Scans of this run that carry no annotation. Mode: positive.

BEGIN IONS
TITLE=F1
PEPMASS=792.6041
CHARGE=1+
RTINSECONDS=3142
774.765 6
734.590 4
733.536 100
732.608 1
651.676 5
609.555 23
607.600 4
606.728 1
605.629 2
401.279 1
185.008 1
184.002 18
END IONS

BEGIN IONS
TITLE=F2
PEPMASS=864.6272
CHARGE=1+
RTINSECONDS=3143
847.734 73
846.934 100
836.537 31
828.926 23
808.561 74
805.378 72
729.722 13
728.489 14
702.788 5
680.506 27
679.627 49
584.487 16
580.417 25
566.414 14
540.590 75
538.211 18
522.705 30
496.366 18
483.366 38
476.394 16
433.483 9
END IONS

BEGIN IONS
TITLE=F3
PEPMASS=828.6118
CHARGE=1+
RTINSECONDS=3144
810.575 5
770.528 2
769.517 100
768.530 6
687.527 2
645.515 16
600.254 3
478.490 6
450.371 2
184.160 10
END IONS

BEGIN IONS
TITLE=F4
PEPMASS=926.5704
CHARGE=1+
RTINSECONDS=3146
909.772 6
908.774 16
896.803 5
867.807 10
865.536 12
783.766 11
768.893 6
764.774 5
754.612 5
746.615 5
732.648 100
684.614 11
666.704 32
664.662 7
663.669 8
643.682 6
603.803 14
528.194 6
523.540 5
481.366 10
283.137 5
235.040 6
END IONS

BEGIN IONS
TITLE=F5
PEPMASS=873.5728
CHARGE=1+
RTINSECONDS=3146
864.853 21
857.869 16
855.736 24
817.540 46
814.820 17
796.802 21
772.792 18
715.877 12
711.589 12
631.594 22
613.685 100
611.585 12
599.435 43
591.793 53
587.367 17
551.454 12
549.739 31
531.646 44
285.919 13
282.996 21
264.259 14
222.885 12
END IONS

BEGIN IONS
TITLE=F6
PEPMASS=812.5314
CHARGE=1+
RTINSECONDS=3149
748.022 2
732.531 2
729.804 2
705.038 2
650.967 2
627.525 15
605.534 4
394.718 2
361.273 2
341.300 16
209.997 2
207.995 20
203.175 3
185.074 3
184.071 100
138.139 2
131.084 2
120.965 3
99.926 2
97.101 2
95.084 3
91.054 2
END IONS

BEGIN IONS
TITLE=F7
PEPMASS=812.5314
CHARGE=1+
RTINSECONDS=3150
794.647 52
777.151 4
754.772 15
753.664 14
750.532 4
725.789 12
724.946 4
715.237 3
714.630 19
712.476 3
709.861 2
670.584 3
627.589 100
609.651 3
605.668 12
505.348 4
474.298 4
464.482 6
263.910 2
217.932 2
207.944 11
184.034 6
END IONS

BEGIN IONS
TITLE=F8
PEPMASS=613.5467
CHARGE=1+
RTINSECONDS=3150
593.300 10
550.141 6
547.684 26
534.693 8
421.182 27
326.092 49
287.276 59
271.200 12
269.257 100
253.151 7
213.122 8
211.189 32
203.135 19
201.248 11
199.136 10
183.238 7
171.179 16
169.169 8
END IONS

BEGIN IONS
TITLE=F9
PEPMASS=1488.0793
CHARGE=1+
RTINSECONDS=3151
1429.068 4
1121.904 3
939.748 5
915.731 3
796.487 3
782.698 10
770.569 10
757.741 4
756.629 67
755.563 100
754.548 88
747.595 8
746.701 13
733.309 3
732.569 43
706.577 9
696.460 13
695.514 14
572.561 13
571.572 11
550.613 5
549.478 3
END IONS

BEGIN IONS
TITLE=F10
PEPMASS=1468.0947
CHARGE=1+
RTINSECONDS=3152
1409.203 5
1407.912 5
1129.803 1
1102.491 3
919.466 2
918.744 7
917.683 6
916.714 2
858.477 2
819.698 2
750.719 4
749.718 8
748.658 14
747.730 11
746.559 5
736.652 28
735.648 72
734.599 100
733.635 78
732.583 27
END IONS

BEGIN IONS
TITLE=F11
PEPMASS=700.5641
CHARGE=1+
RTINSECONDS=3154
687.485 1
682.661 71
678.232 2
644.215 5
642.422 15
641.463 100
540.314 1
538.559 10
520.558 7
515.563 4
478.457 3
449.125 2
389.865 2
220.034 2
184.118 1
END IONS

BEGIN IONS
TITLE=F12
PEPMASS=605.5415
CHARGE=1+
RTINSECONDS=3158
605.543 92
293.280 11
267.266 4
265.249 17
247.238 7
239.233 7
165.161 7
163.146 7
151.146 8
149.130 15
137.131 14
135.115 24
125.131 5
123.115 34
121.100 27
113.095 4
111.115 23
109.100 69
107.084 10
97.100 47
95.084 100
93.069 10
END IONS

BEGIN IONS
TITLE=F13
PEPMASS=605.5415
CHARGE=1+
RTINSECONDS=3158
549.449 15
531.543 43
349.312 40
341.411 8
321.224 40
320.268 13
293.332 91
275.251 13
268.278 8
267.200 30
266.291 17
265.216 100
264.116 11
263.234 7
249.236 8
247.224 23
239.181 33
165.133 10
163.124 9
150.928 11
137.104 10
134.969 12
END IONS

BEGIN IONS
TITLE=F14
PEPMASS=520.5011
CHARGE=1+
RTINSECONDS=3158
520.502 4
502.491 3
282.275 21
264.265 100
256.260 2
252.265 12
121.100 1
END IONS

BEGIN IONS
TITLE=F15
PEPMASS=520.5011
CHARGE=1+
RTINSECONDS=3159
520.509 43
502.567 100
490.679 12
450.290 3
298.176 1
282.354 24
272.032 3
264.317 61
183.944 4
END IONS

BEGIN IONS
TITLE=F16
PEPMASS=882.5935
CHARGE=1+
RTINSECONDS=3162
865.598 13
863.975 24
836.877 19
823.671 49
822.526 25
821.745 15
812.729 24
808.521 15
784.606 41
760.823 5
754.572 21
748.452 31
738.535 8
724.630 20
627.616 10
599.400 20
479.290 23
469.367 8
361.113 11
184.026 100
END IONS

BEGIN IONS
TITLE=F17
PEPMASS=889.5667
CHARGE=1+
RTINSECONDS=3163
874.320 10
871.632 17
863.385 16
844.442 9
825.474 9
803.369 22
791.623 17
706.493 12
647.862 10
646.629 11
629.631 65
607.782 17
583.431 17
577.381 8
565.457 10
547.598 11
546.611 21
535.266 13
505.205 9
284.016 18
282.947 100
257.173 10
END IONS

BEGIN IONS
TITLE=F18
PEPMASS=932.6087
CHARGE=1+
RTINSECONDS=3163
914.731 100
913.903 93
896.990 30
874.597 66
872.462 89
813.452 55
782.037 100
754.731 72
749.082 58
732.783 31
691.404 28
649.453 31
626.309 37
572.557 62
569.432 39
565.269 38
554.253 36
528.709 30
441.368 31
314.268 28
287.187 55
245.997 33
END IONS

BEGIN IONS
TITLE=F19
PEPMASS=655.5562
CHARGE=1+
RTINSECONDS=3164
203.177 14
175.146 8
161.130 12
159.115 9
147.115 23
145.099 18
135.115 17
133.100 46
131.084 28
123.115 25
121.100 29
119.084 65
117.068 20
111.116 11
109.100 53
107.084 30
105.069 62
99.079 9
97.100 24
95.084 100
93.069 55
91.053 75
END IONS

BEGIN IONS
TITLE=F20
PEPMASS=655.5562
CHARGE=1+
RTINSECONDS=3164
581.649 14
563.628 10
387.269 8
371.273 100
353.307 8
341.293 78
315.324 19
297.288 28
267.309 16
243.158 9
241.248 9
229.237 8
227.211 9
215.096 17
203.163 23
201.140 14
199.142 9
185.082 9
175.076 9
161.081 7
159.083 8
145.044 9
END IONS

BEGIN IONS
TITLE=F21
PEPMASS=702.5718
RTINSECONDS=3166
685.706 11
684.576 8
651.210 10
643.835 11
636.540 3
477.426 7
385.657 10
381.978 3
184.077 100
END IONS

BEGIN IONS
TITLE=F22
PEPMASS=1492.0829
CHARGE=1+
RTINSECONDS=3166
1433.260 5
1432.165 8
943.760 4
942.778 6
941.656 3
917.690 2
916.765 6
915.746 4
817.933 3
786.729 2
774.739 7
773.744 12
772.738 11
760.613 54
759.658 86
758.634 75
757.703 3
747.661 9
746.637 12
734.652 20
733.616 71
732.617 100
END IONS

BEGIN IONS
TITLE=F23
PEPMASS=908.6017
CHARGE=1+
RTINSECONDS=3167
891.838 24
890.595 95
873.183 20
862.906 15
852.217 48
850.738 24
849.698 100
836.943 20
795.671 16
746.825 39
725.694 21
703.373 16
648.652 21
635.437 23
527.477 22
430.086 37
429.225 26
387.976 21
386.101 16
360.355 26
355.155 37
184.190 27
END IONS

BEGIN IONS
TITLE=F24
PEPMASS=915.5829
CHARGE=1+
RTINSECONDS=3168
897.695 11
857.833 5
855.883 3
771.647 3
753.530 7
733.282 9
732.642 59
661.417 3
660.295 11
658.262 7
656.709 4
655.588 100
654.628 8
653.688 4
652.586 4
602.959 3
546.559 3
469.408 4
371.313 12
341.304 4
317.022 2
297.275 2
END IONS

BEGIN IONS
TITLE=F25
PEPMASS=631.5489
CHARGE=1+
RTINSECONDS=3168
613.650 5
557.576 2
539.696 2
389.420 2
346.353 3
343.341 58
342.283 100
341.259 44
340.374 3
293.350 2
291.347 2
274.272 2
273.237 4
272.333 9
271.174 5
268.249 2
265.178 1
216.957 2
205.125 1
188.102 1
177.151 1
155.017 1
END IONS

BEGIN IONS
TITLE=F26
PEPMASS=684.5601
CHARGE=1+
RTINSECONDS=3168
684.561 3
522.508 5
521.505 2
506.513 5
505.511 3
504.500 4
503.497 2
492.498 2
491.490 1
284.282 4
283.279 10
282.275 9
266.272 31
265.268 100
264.265 92
257.263 2
256.260 3
254.272 3
253.269 11
252.265 11
95.084 1
END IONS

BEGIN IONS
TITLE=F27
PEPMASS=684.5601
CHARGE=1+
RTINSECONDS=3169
639.317 2
638.378 3
549.945 2
522.484 58
521.519 41
520.630 15
506.855 7
505.604 22
504.536 100
503.562 87
502.552 11
501.654 4
492.548 2
490.461 6
475.113 1
444.406 11
284.271 6
283.324 24
275.195 2
265.255 93
264.284 61
256.159 2
END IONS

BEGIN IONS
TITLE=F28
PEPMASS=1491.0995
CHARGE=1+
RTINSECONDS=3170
1432.100 4
1431.119 3
942.662 3
941.610 6
916.706 2
915.768 6
856.625 2
843.706 1
817.705 2
773.754 5
772.612 15
759.611 36
758.625 100
757.763 6
756.602 3
747.610 6
746.606 11
734.564 2
733.591 40
732.598 96
END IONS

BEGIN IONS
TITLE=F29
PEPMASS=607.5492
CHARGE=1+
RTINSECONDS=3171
607.548 100
266.253 10
265.249 6
248.241 4
149.130 5
138.134 4
137.131 6
136.119 8
135.115 13
124.119 8
123.115 16
122.103 7
121.100 14
112.119 5
111.116 14
110.103 18
109.100 35
98.103 11
97.100 24
96.088 18
95.084 52
93.069 4
END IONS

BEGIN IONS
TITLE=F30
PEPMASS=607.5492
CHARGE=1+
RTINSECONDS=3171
589.562 7
533.644 23
323.307 26
322.232 37
321.230 23
294.303 11
269.257 22
268.250 41
267.288 67
266.185 100
265.298 75
250.214 6
249.214 10
248.275 16
247.229 17
237.194 5
193.236 5
179.144 6
165.119 5
151.110 8
137.157 6
135.131 9
END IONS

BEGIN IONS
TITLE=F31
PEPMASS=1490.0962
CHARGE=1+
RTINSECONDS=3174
1431.173 5
941.682 5
915.630 5
843.687 1
772.653 12
759.253 4
758.617 100
757.906 7
756.629 2
746.623 14
734.616 1
733.584 5
732.638 95
END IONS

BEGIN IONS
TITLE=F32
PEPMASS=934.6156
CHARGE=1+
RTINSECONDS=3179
918.455 5
916.783 9
878.858 8
877.105 8
875.923 9
868.710 5
860.885 5
858.668 14
813.674 8
793.725 4
771.699 4
749.446 8
738.313 7
732.630 5
647.690 6
640.153 5
629.665 100
552.592 10
462.494 4
432.245 4
372.076 4
332.118 4
END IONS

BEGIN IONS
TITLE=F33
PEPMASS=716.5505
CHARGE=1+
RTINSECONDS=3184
699.078 6
607.797 5
581.672 1
536.843 3
382.344 13
255.115 5
184.056 100
END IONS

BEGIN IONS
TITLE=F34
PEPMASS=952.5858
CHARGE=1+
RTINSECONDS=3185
935.410 23
934.800 54
908.872 54
872.905 67
865.551 19
854.700 19
813.293 20
794.545 25
766.438 19
758.736 66
711.626 21
668.373 24
613.376 26
610.480 40
605.598 28
595.353 27
547.578 29
371.346 54
357.206 20
285.310 19
281.257 100
265.262 30
END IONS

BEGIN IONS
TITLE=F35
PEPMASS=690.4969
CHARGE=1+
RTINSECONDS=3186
683.873 20
673.690 19
671.749 13
646.579 9
632.388 12
631.593 8
629.684 16
549.668 7
507.454 17
265.323 43
195.201 9
184.184 100
END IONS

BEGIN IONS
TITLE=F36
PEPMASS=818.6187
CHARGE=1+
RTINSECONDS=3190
801.535 7
800.683 19
762.633 7
760.728 5
759.674 40
756.909 6
755.696 12
695.721 11
677.490 8
646.437 6
633.703 28
632.467 9
626.923 7
611.594 5
583.346 7
580.257 10
578.684 6
546.453 6
380.349 6
204.011 7
185.108 15
184.022 100
END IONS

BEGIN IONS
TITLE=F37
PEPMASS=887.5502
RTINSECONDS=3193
869.661 2
868.610 1
645.696 9
627.663 45
623.380 2
605.579 44
603.418 3
283.013 100
264.970 3
203.045 1
END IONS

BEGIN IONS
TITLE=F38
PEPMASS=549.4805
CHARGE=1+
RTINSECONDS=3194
549.480 76
265.249 12
247.239 6
239.233 8
237.218 14
219.207 7
211.203 12
165.162 4
163.146 7
153.125 5
151.146 6
149.130 16
137.131 20
135.115 42
123.115 37
121.100 45
111.115 21
109.100 65
107.084 17
97.100 43
95.084 100
93.069 16
END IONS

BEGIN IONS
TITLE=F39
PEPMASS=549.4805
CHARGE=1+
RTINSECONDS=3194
529.286 28
524.934 8
494.365 100
493.546 87
321.234 32
265.244 30
221.177 27
219.247 8
182.195 24
177.220 14
167.169 15
163.203 20
139.065 11
END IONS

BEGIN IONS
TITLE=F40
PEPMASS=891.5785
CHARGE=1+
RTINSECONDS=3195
874.830 38
873.846 15
873.233 26
856.488 24
852.738 44
840.755 20
835.642 100
833.844 25
832.539 28
831.641 14
823.014 41
813.153 17
798.807 16
772.689 50
629.433 26
623.288 40
598.744 23
520.409 22
457.458 23
446.463 20
285.005 20
282.942 26
END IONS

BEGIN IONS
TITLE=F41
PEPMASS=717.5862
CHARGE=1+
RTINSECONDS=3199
701.515 6
696.748 6
694.116 12
673.812 9
577.663 17
564.717 10
549.293 12
200.251 4
185.946 17
185.058 11
184.085 100
183.163 4
END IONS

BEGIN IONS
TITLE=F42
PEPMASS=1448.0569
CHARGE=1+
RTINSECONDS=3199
1389.252 8
941.683 9
915.684 13
899.382 5
775.691 3
772.658 25
759.530 5
758.638 75
746.663 10
745.832 3
743.687 5
742.532 6
733.623 7
732.641 74
730.697 10
728.720 3
716.594 100
715.824 12
714.660 10
704.790 4
691.360 5
690.568 88
END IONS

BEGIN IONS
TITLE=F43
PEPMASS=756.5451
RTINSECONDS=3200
697.328 21
696.472 100
632.615 19
620.218 2
573.518 11
572.585 18
569.402 3
499.466 11
337.336 7
184.161 6
END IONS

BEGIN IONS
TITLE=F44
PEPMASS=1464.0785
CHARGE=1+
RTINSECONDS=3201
1405.140 4
942.769 5
941.776 14
941.140 1
915.765 6
889.830 1
856.644 1
817.704 1
772.621 4
760.533 1
759.671 6
758.588 31
746.593 21
733.605 3
732.609 100
731.591 1
720.599 3
706.543 15
705.644 10
704.536 4
END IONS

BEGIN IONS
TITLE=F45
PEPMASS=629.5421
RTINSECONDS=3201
629.542 100
395.310 6
341.301 71
339.285 4
271.238 7
267.265 6
205.192 11
163.146 4
159.115 4
149.131 4
137.130 4
135.115 10
133.100 4
123.115 8
121.100 16
111.115 5
109.100 15
107.084 10
105.069 4
97.100 8
95.084 21
93.069 10
END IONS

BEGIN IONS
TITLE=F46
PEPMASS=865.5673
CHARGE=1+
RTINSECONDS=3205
847.719 47
842.362 51
823.227 46
820.427 22
806.408 100
791.421 23
783.707 78
780.607 98
778.638 34
713.687 37
682.662 92
589.409 36
577.702 44
576.824 32
558.353 26
504.430 12
499.937 7
497.278 22
428.208 48
327.242 34
238.096 29
END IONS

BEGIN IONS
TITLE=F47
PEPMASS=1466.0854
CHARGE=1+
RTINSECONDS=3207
1407.275 2
1406.248 6
943.771 2
942.706 5
917.795 2
916.731 6
915.654 4
773.705 5
772.605 3
760.561 12
759.607 29
758.618 19
748.652 3
747.583 15
746.674 13
734.593 23
733.615 100
732.599 78
720.696 3
708.599 5
707.585 21
706.519 24
END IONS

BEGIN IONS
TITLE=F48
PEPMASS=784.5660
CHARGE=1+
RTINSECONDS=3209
725.600 14
724.623 3
497.379 1
186.063 9
185.022 20
183.996 100
END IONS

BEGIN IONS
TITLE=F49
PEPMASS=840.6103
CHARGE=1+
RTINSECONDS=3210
824.863 10
822.734 75
804.855 11
781.459 43
780.731 46
755.619 19
740.643 10
699.856 20
657.636 18
655.661 100
627.733 38
580.762 10
575.535 18
574.297 18
558.463 15
551.363 18
504.341 28
478.254 37
476.535 14
462.441 19
308.132 11
184.002 22
END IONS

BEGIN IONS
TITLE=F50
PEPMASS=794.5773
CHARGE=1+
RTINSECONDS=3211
758.689 7
748.707 4
735.895 15
692.575 2
651.877 6
634.270 4
632.789 16
616.707 4
615.404 10
614.651 44
613.650 13
611.472 27
602.646 5
557.401 8
550.682 6
531.928 5
529.545 3
512.473 5
453.401 2
186.048 2
185.020 3
184.099 100
END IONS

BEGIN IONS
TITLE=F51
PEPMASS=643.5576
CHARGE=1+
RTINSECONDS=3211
191.177 12
173.130 8
149.131 11
147.115 8
145.099 12
137.131 7
135.115 30
133.099 12
131.084 12
125.094 7
123.115 23
121.100 46
119.084 14
111.116 10
109.100 64
107.084 50
105.069 22
99.079 8
97.100 22
95.084 100
93.069 88
91.053 36
END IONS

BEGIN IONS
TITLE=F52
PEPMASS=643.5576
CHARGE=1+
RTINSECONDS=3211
625.584 5
587.613 7
569.645 17
551.653 5
359.307 100
353.366 9
345.414 9
341.339 77
303.285 16
285.265 38
267.279 17
261.273 5
243.249 6
229.237 7
215.217 7
203.194 6
191.153 19
189.213 8
187.194 6
175.158 9
163.181 5
145.061 8
END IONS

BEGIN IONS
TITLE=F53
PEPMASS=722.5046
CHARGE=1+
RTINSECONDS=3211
364.257 17
361.269 5
359.254 39
266.281 10
201.161 4
186.075 5
185.074 20
184.071 100
159.115 4
146.980 10
145.099 4
133.100 5
131.084 7
129.053 6
121.100 5
119.084 8
117.069 5
107.084 4
105.069 4
95.084 6
93.069 6
91.053 6
END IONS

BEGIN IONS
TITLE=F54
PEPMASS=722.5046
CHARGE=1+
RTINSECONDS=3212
705.649 5
704.575 15
665.488 1
663.423 6
625.712 1
598.527 100
597.575 22
576.645 6
558.309 2
553.405 3
540.379 2
534.274 1
497.545 2
483.315 1
466.206 2
364.250 61
362.398 10
361.323 4
359.320 31
185.030 8
183.982 41
175.068 2
END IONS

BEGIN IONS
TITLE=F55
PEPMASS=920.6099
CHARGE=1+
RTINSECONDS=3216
912.615 21
905.557 21
903.961 39
901.858 62
882.836 29
864.753 26
862.501 62
830.700 20
822.790 28
797.544 100
780.444 65
766.852 28
722.976 35
688.575 16
660.636 20
629.488 28
614.034 33
581.265 33
578.307 45
426.364 29
334.273 17
204.131 39
END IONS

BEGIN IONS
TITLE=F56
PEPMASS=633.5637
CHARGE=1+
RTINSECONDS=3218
633.564 88
292.268 8
291.264 5
149.131 6
138.134 7
137.131 11
136.118 7
135.115 16
124.119 16
123.115 32
122.103 13
121.100 25
111.115 12
110.103 31
109.100 65
108.088 6
107.084 12
98.103 10
97.100 30
96.088 37
95.084 100
93.069 14
END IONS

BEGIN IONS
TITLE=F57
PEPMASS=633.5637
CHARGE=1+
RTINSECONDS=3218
621.711 35
615.457 14
559.805 65
292.242 67
291.356 100
275.304 17
268.136 38
267.188 61
234.115 59
232.181 22
223.206 14
203.088 18
181.195 14
161.072 16
159.196 13
136.034 26
END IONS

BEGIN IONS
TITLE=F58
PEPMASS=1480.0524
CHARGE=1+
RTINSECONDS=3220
1421.162 6
1420.149 7
942.644 9
904.721 8
844.789 5
774.775 5
773.636 16
772.718 14
760.759 22
759.699 100
758.640 80
748.739 7
747.764 8
746.676 9
735.755 14
734.765 11
733.644 9
732.678 6
722.741 17
721.723 95
720.638 73
714.645 3
END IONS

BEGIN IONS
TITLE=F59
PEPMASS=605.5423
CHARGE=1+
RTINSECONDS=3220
605.542 100
267.265 8
265.249 20
249.255 2
247.239 7
177.162 2
165.162 4
163.146 3
151.146 5
149.131 7
137.131 9
135.115 14
125.131 2
123.115 17
121.100 15
113.095 2
111.116 13
109.100 33
107.084 4
97.100 26
95.084 47
93.069 3
END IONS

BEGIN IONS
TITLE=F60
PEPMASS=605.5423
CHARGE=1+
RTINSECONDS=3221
549.600 6
531.618 19
341.363 8
325.324 2
323.295 4
321.283 47
303.271 5
285.294 3
267.215 48
265.825 4
265.203 100
251.197 2
249.243 9
247.217 25
191.129 3
181.067 3
165.104 8
163.141 6
151.171 5
149.091 6
137.169 5
135.096 5
END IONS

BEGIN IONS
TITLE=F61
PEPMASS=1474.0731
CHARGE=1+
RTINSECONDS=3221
1415.121 6
942.871 2
941.699 6
915.781 2
899.710 4
773.658 2
772.682 12
768.720 2
767.718 4
766.578 3
760.670 4
759.673 16
758.606 65
742.629 12
741.884 4
733.629 3
732.670 6
730.616 10
729.788 3
716.604 100
715.636 13
714.620 12
END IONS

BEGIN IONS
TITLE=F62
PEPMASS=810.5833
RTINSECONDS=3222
792.641 12
775.800 3
774.634 10
723.726 4
711.502 2
709.688 14
691.891 4
648.593 3
630.867 5
629.689 2
625.693 13
611.557 30
603.739 6
527.860 4
525.189 3
524.470 3
523.416 5
495.892 3
186.085 21
185.042 26
183.997 100
166.045 3
END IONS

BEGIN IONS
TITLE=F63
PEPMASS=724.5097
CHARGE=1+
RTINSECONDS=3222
706.767 100
705.867 46
665.461 33
650.686 15
626.716 44
625.387 21
600.475 70
599.353 22
598.530 35
583.529 18
577.600 23
541.415 13
459.299 19
421.834 13
389.234 14
366.377 25
365.344 65
364.348 34
362.249 20
361.303 42
360.227 36
347.040 26
END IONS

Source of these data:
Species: Homo sapiens
Acquired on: LTQ Orbitrap Velos
Preparation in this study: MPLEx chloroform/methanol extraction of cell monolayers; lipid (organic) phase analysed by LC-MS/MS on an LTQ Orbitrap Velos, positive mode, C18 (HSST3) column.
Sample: extract: MPLEx chloroform/methanol, organic phase (lipids); treatment: mock infection; time: 48 h; method: lipidomics LC-MS/MS, positive mode, C18 column, LTQ Orbitrap Velos; strain: Calu-3; material: cultured lung cells, lipid extract
Project: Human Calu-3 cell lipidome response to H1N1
